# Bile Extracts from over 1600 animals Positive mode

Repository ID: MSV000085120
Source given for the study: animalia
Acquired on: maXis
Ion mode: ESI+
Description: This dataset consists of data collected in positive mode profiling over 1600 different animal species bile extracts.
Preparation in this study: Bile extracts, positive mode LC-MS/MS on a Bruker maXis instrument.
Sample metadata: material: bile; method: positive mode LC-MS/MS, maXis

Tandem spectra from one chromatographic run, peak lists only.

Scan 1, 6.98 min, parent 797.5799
614.5106 1.00 | 184.0748 0.58 | 615.5148 0.28 | 739.5063 0.10 | 738.5053 0.08 | 615.4550 0.07 | 616.4839 0.07 | 616.5309 0.06 | 666.4617 0.06 | 543.4938 0.05

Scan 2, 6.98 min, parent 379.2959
184.0744 1.00 | 377.2658 0.37 | 377.3165 0.14 | 124.9989 0.09 | 181.1599 0.06 | 185.0818 0.06 | 290.2450 0.05 | 184.0283 0.04 | 108.0853 0.03 | 159.1229 0.03

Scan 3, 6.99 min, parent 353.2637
184.0729 1.00 | 264.2683 0.52 | 125.0037 0.12 | 98.9882 0.06 | 265.2738 0.06 | 185.0815 0.05 | 124.9861 0.05 | 256.2490 0.04 | 111.1189 0.03 | 264.2119 0.03

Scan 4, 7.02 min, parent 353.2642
184.0743 1.00 | 264.2659 0.53 | 265.2698 0.12 | 125.0026 0.11 | 185.0713 0.07 | 184.0263 0.05 | 351.2479 0.03 | 266.2811 0.03 | 256.2700 0.03 | 111.1200 0.03

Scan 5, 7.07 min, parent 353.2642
184.0741 1.00 | 264.2678 0.61 | 353.2627 0.52 | 265.2693 0.14 | 185.0715 0.10 | 125.0016 0.07 | 189.0185 0.07 | 331.2063 0.06 | 131.0075 0.06 | 139.1153 0.06

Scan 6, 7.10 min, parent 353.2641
184.0743 1.00 | 264.2672 0.69 | 265.2690 0.13 | 124.9980 0.13 | 185.0817 0.10 | 331.2109 0.09 | 291.2118 0.07 | 351.2363 0.06 | 149.1321 0.06 | 133.0709 0.06

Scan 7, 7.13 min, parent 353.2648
184.0737 1.00 | 264.2682 0.50 | 353.2645 0.21 | 265.2789 0.10 | 125.0024 0.09 | 185.0795 0.07 | 109.1003 0.07 | 121.1015 0.06 | 135.1204 0.04 | 177.1582 0.04

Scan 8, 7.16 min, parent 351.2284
184.0735 1.00 | 264.2648 0.60 | 125.0014 0.25 | 265.2696 0.15 | 349.2567 0.11 | 331.2173 0.09 | 185.0706 0.09 | 349.2069 0.08 | 163.1433 0.06 | 334.3075 0.06

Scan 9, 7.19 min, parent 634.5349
353.2628 1.00 | 304.2611 0.51 | 354.2699 0.28 | 353.2083 0.15 | 184.0797 0.08 | 305.2448 0.08 | 350.2221 0.05 | 355.2727 0.05 | 193.1274 0.05 | 349.2153 0.04

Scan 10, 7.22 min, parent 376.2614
173.1342 1.00 | 376.2622 0.62 | 185.1336 0.26 | 174.1371 0.14 | 159.1185 0.10 | 131.0869 0.09 | 184.0777 0.03 | 143.0892 0.03 | 186.1377 0.03 | 185.1043 0.03

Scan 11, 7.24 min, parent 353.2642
184.0741 1.00 | 264.2645 0.31 | 265.2696 0.13 | 125.0000 0.06 | 109.1019 0.03 | 98.9832 0.03 | 185.0795 0.03 | 177.1647 0.03 | 191.1336 0.03 | 351.2493 0.02

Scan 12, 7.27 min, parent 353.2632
184.0744 1.00 | 264.2701 0.67 | 124.9999 0.14 | 265.2664 0.13 | 185.0703 0.07 | 351.2638 0.07 | 256.2667 0.05 | 264.2055 0.05 | 186.0788 0.05 | 147.1117 0.05

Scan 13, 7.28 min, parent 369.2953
369.2944 1.00 | 159.1267 0.14 | 160.1273 0.13 | 367.3416 0.12 | 199.1433 0.10 | 123.1178 0.10 | 143.0883 0.09 | 171.1138 0.09 | 193.1975 0.08 | 105.0748 0.08

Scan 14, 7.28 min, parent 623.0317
623.0314 1.00 | 540.0057 0.85 | 558.0175 0.36 | 477.9892 0.35 | 475.9919 0.28 | 393.9691 0.23 | 455.9837 0.18 | 541.0103 0.12 | 413.9731 0.12 | 331.9494 0.10

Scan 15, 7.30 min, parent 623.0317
623.0289 1.00 | 540.0046 0.92 | 558.0186 0.43 | 477.9908 0.37 | 475.9923 0.25 | 455.9872 0.23 | 393.9690 0.21 | 413.9773 0.17 | 415.9767 0.14 | 289.9427 0.11

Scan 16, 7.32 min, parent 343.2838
184.0754 1.00 | 264.2697 0.79 | 265.2739 0.22 | 121.1046 0.17 | 135.1185 0.17 | 109.1080 0.16 | 327.0724 0.16 | 149.1325 0.14 | 341.3005 0.14 | 177.1648 0.14

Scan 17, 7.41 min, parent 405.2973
120.0835 1.00 | 405.3004 0.26 | 184.0753 0.26 | 166.0889 0.21 | 403.3020 0.10 | 403.4146 0.09 | 202.0749 0.08 | 121.0904 0.08 | 403.2650 0.08 | 264.2749 0.07

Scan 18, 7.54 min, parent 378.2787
378.2772 1.00 | 184.0771 0.23 | 257.2293 0.21 | 376.2547 0.13 | 187.1445 0.12 | 201.1617 0.12 | 105.0725 0.11 | 161.1340 0.10 | 175.1547 0.09 | 123.1179 0.09

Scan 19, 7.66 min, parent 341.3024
341.2999 1.00 | 285.2782 0.28 | 109.1034 0.22 | 95.0914 0.21 | 123.1146 0.13 | 159.1366 0.12 | 113.0873 0.11 | 216.1006 0.07 | 135.1175 0.07 | 163.1490 0.07

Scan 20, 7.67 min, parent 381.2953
381.2960 1.00 | 135.1161 0.13 | 184.0753 0.11 | 109.0985 0.10 | 123.1221 0.10 | 305.2804 0.10 | 159.1087 0.09 | 379.2760 0.09 | 379.2421 0.08 | 235.2049 0.08

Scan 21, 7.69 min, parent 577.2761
577.2759 1.00 | 184.0758 0.35 | 203.0692 0.20 | 373.1987 0.19 | 575.4011 0.18 | 521.2256 0.15 | 447.1385 0.11 | 574.4231 0.09 | 522.2245 0.07 | 355.1858 0.07

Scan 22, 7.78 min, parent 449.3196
449.3222 1.00 | 447.3469 0.43 | 447.2893 0.22 | 381.2940 0.19 | 163.1535 0.09 | 105.0070 0.07 | 97.0977 0.06 | 377.2413 0.06 | 446.3360 0.06 | 220.1421 0.06

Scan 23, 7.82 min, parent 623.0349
540.0075 1.00 | 623.0338 0.90 | 477.9874 0.42 | 558.0172 0.29 | 455.9863 0.24 | 393.9725 0.22 | 475.9977 0.20 | 415.9709 0.18 | 413.9778 0.13 | 541.0128 0.12

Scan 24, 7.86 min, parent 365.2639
149.0249 1.00 | 133.1029 0.15 | 159.1174 0.12 | 145.1033 0.10 | 184.0802 0.10 | 150.0291 0.09 | 117.0752 0.08 | 363.2128 0.08 | 147.1111 0.08 | 121.0327 0.07

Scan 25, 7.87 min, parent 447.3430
447.3368 1.00 | 445.2624 0.10 | 413.2874 0.08 | 445.3571 0.07 | 184.0647 0.07 | 445.4146 0.06 | 444.4596 0.06 | 149.1336 0.06 | 175.1205 0.05 | 428.4166 0.05

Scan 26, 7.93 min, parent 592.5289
290.2448 1.00 | 184.0711 0.59 | 181.1585 0.46 | 291.2448 0.37 | 308.2523 0.35 | 284.2922 0.28 | 273.2250 0.28 | 278.2414 0.22 | 284.2664 0.20 | 574.5135 0.19

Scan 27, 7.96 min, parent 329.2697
184.0756 1.00 | 264.2680 0.47 | 276.8749 0.13 | 233.0422 0.11 | 265.2593 0.11 | 236.2436 0.10 | 327.0664 0.09 | 327.1380 0.09 | 121.1068 0.08 | 286.2786 0.08

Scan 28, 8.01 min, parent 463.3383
463.3317 1.00 | 461.3499 0.29 | 461.2960 0.19 | 423.3202 0.10 | 423.2567 0.10 | 430.2850 0.09 | 441.3338 0.08 | 460.3485 0.07 | 209.1101 0.07 | 329.2409 0.07

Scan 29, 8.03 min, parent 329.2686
184.0728 1.00 | 327.3433 0.56 | 264.2641 0.38 | 257.2618 0.18 | 236.2374 0.16 | 326.3412 0.12 | 228.2309 0.12 | 256.2659 0.12 | 264.2287 0.11 | 286.2876 0.10

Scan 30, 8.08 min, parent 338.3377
256.2630 1.00 | 184.0750 0.31 | 338.3372 0.18 | 264.2694 0.17 | 257.2623 0.17 | 134.0994 0.07 | 336.3273 0.04 | 256.1949 0.04 | 267.1934 0.04 | 125.0019 0.03

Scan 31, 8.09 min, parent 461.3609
459.3431 1.00 | 459.2754 0.55 | 417.2994 0.33 | 184.0791 0.31 | 195.0028 0.29 | 444.3331 0.28 | 134.1044 0.26 | 403.3160 0.26 | 459.2246 0.26 | 341.3118 0.25

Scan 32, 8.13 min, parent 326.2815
326.2860 1.00 | 284.2888 0.15 | 256.2612 0.08 | 144.0780 0.08 | 143.0770 0.07 | 285.2703 0.05 | 184.0712 0.05 | 324.3205 0.05 | 285.3039 0.05 | 223.1849 0.04

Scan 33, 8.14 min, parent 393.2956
393.2956 1.00 | 149.0257 0.23 | 281.1742 0.17 | 236.2373 0.11 | 184.0723 0.11 | 391.3056 0.07 | 346.3209 0.04 | 281.1396 0.04 | 236.2112 0.03 | 282.1620 0.03

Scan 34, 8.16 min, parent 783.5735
393.2950 1.00 | 413.2635 0.59 | 394.2980 0.24 | 414.2677 0.16 | 184.0739 0.08 | 301.1397 0.06 | 395.3014 0.03 | 415.2715 0.02 | 281.1710 0.02 | 189.0160 0.01

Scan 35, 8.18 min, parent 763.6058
393.2961 1.00 | 184.0752 0.70 | 413.2675 0.26 | 394.2970 0.20 | 377.2951 0.16 | 375.3265 0.11 | 395.3056 0.04 | 281.1700 0.04 | 301.1439 0.03 | 697.5259 0.03

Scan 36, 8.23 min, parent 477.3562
477.3586 1.00 | 475.3755 0.54 | 475.3043 0.17 | 474.4714 0.12 | 301.1353 0.11 | 135.0072 0.11 | 413.2643 0.11 | 437.2454 0.09 | 149.1325 0.09 | 250.0751 0.08

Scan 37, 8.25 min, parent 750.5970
413.2630 1.00 | 414.2663 0.24 | 301.1393 0.14 | 184.0764 0.06 | 415.2708 0.06 | 189.0179 0.03 | 454.2960 0.02 | 302.1366 0.02 | 360.3266 0.01 | 748.5083 0.01

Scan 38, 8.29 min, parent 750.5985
413.2632 1.00 | 414.2694 0.32 | 301.1372 0.11 | 184.0757 0.09 | 414.2030 0.05 | 415.2757 0.04 | 226.9550 0.03 | 360.3224 0.03 | 394.2993 0.02 | 185.0750 0.02

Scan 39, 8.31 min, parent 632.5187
632.5191 1.00 | 614.5182 0.11 | 630.5111 0.07 | 615.5038 0.06 | 184.0700 0.05 | 629.4590 0.04 | 462.3633 0.03 | 462.3206 0.03 | 135.1141 0.03 | 630.5988 0.03

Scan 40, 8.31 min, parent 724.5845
184.0747 1.00 | 413.2610 0.75 | 414.2649 0.20 | 301.1405 0.19 | 334.3147 0.17 | 542.4827 0.13 | 185.0744 0.10 | 666.4919 0.10 | 543.4820 0.08 | 146.9842 0.07

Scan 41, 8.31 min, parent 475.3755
475.3759 1.00 | 473.3929 0.11 | 437.2843 0.10 | 473.3062 0.09 | 473.2642 0.09 | 415.3631 0.07 | 125.0985 0.07 | 180.1838 0.06 | 333.2625 0.06 | 184.0697 0.06

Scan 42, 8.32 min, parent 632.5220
632.5187 1.00 | 614.5057 0.18 | 226.9512 0.08 | 615.5010 0.07 | 184.0760 0.07 | 630.5013 0.06 | 462.3569 0.04 | 630.4241 0.03 | 616.5085 0.03 | 462.3317 0.03

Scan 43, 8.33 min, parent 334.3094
332.2303 1.00 | 332.3055 0.67 | 123.0819 0.58 | 124.0847 0.49 | 162.1013 0.43 | 169.0952 0.41 | 238.0143 0.41 | 332.1547 0.40 | 128.9582 0.38 | 215.0178 0.38

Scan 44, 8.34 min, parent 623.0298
540.0054 1.00 | 623.0303 0.97 | 477.9887 0.54 | 558.0115 0.30 | 475.9904 0.24 | 393.9624 0.23 | 331.9528 0.21 | 455.9904 0.19 | 413.9798 0.15 | 287.9475 0.14

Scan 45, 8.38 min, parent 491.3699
491.3677 1.00 | 489.3853 0.36 | 489.3202 0.21 | 184.8948 0.13 | 472.4496 0.12 | 458.3195 0.09 | 389.2995 0.08 | 158.9617 0.08 | 455.3404 0.08 | 267.1027 0.07

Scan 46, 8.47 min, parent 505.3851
505.3858 1.00 | 503.4022 0.39 | 240.2724 0.14 | 503.3359 0.13 | 503.2920 0.11 | 184.0741 0.11 | 463.3026 0.11 | 109.1045 0.10 | 457.3259 0.09 | 421.3196 0.07

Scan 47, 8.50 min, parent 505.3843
505.3865 1.00 | 503.3975 0.63 | 467.3279 0.28 | 184.8899 0.27 | 284.3291 0.18 | 465.3135 0.17 | 461.2802 0.17 | 448.4901 0.13 | 248.1414 0.12 | 252.8796 0.10

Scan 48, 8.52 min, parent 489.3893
489.3902 1.00 | 487.4129 0.26 | 487.3766 0.20 | 487.3211 0.09 | 449.2851 0.09 | 137.0970 0.08 | 486.5069 0.07 | 487.4705 0.07 | 216.9195 0.07 | 419.3205 0.07

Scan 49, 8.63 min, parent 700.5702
264.2677 1.00 | 184.0748 0.40 | 265.2724 0.26 | 252.2683 0.12 | 282.2797 0.10 | 236.2431 0.05 | 520.5152 0.05 | 514.4558 0.03 | 521.5139 0.03 | 502.4958 0.03

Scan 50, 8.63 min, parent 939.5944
939.5950 1.00 | 226.9523 0.26 | 937.5430 0.16 | 937.6070 0.16 | 505.3900 0.10 | 200.9492 0.10 | 503.3873 0.09 | 441.3008 0.09 | 523.2917 0.09 | 184.0743 0.08

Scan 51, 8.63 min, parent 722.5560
722.5528 1.00 | 184.0751 0.61 | 542.4816 0.06 | 666.4930 0.05 | 260.2308 0.04 | 719.5391 0.04 | 185.0804 0.04 | 146.9866 0.04 | 719.3527 0.04 | 362.2997 0.03

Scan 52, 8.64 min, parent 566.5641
566.5613 1.00 | 158.9647 0.17 | 564.5532 0.14 | 226.9520 0.14 | 564.4200 0.13 | 563.4199 0.11 | 465.3464 0.07 | 463.3138 0.07 | 164.1428 0.06 | 449.3188 0.05

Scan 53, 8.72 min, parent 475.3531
473.3791 1.00 | 135.0093 0.64 | 433.3294 0.63 | 431.3262 0.47 | 472.3608 0.34 | 250.2537 0.33 | 472.4901 0.32 | 435.3443 0.26 | 472.4105 0.24 | 277.1480 0.21

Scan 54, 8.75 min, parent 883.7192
449.3571 1.00 | 457.3409 0.45 | 450.3614 0.25 | 345.2156 0.16 | 458.3437 0.13 | 233.0910 0.09 | 451.3669 0.05 | 457.2454 0.03 | 475.3379 0.03 | 449.2489 0.03

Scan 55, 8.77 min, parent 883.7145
449.3573 1.00 | 457.3381 0.50 | 450.3633 0.29 | 345.2121 0.17 | 458.3401 0.16 | 233.0915 0.06 | 475.3515 0.05 | 451.3647 0.04 | 459.3397 0.03 | 120.9653 0.02

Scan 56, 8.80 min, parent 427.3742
165.0926 1.00 | 191.1058 0.24 | 205.1208 0.22 | 163.1118 0.20 | 177.0924 0.14 | 219.1390 0.12 | 175.1163 0.09 | 184.8851 0.09 | 109.1056 0.09 | 201.1269 0.08

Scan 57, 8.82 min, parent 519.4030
517.4144 1.00 | 519.4029 0.99 | 517.3669 0.30 | 477.3159 0.16 | 517.3234 0.15 | 479.3164 0.14 | 481.3448 0.13 | 270.3103 0.12 | 449.3315 0.12 | 148.0045 0.10

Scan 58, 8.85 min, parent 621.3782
313.1799 1.00 | 540.0021 0.65 | 553.3906 0.52 | 477.9876 0.29 | 619.4905 0.28 | 314.1809 0.24 | 558.0157 0.21 | 554.3923 0.21 | 236.2316 0.20 | 475.9945 0.16

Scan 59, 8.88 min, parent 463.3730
463.3705 1.00 | 461.3647 0.29 | 460.3783 0.17 | 309.2055 0.16 | 442.3255 0.09 | 149.0210 0.08 | 419.3313 0.08 | 417.3895 0.07 | 125.1314 0.06 | 421.3496 0.06

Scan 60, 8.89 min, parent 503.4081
503.4076 1.00 | 501.4360 0.32 | 501.3945 0.29 | 184.8924 0.23 | 500.3929 0.14 | 459.3003 0.11 | 501.5174 0.11 | 463.3071 0.09 | 501.3036 0.09 | 460.3359 0.08
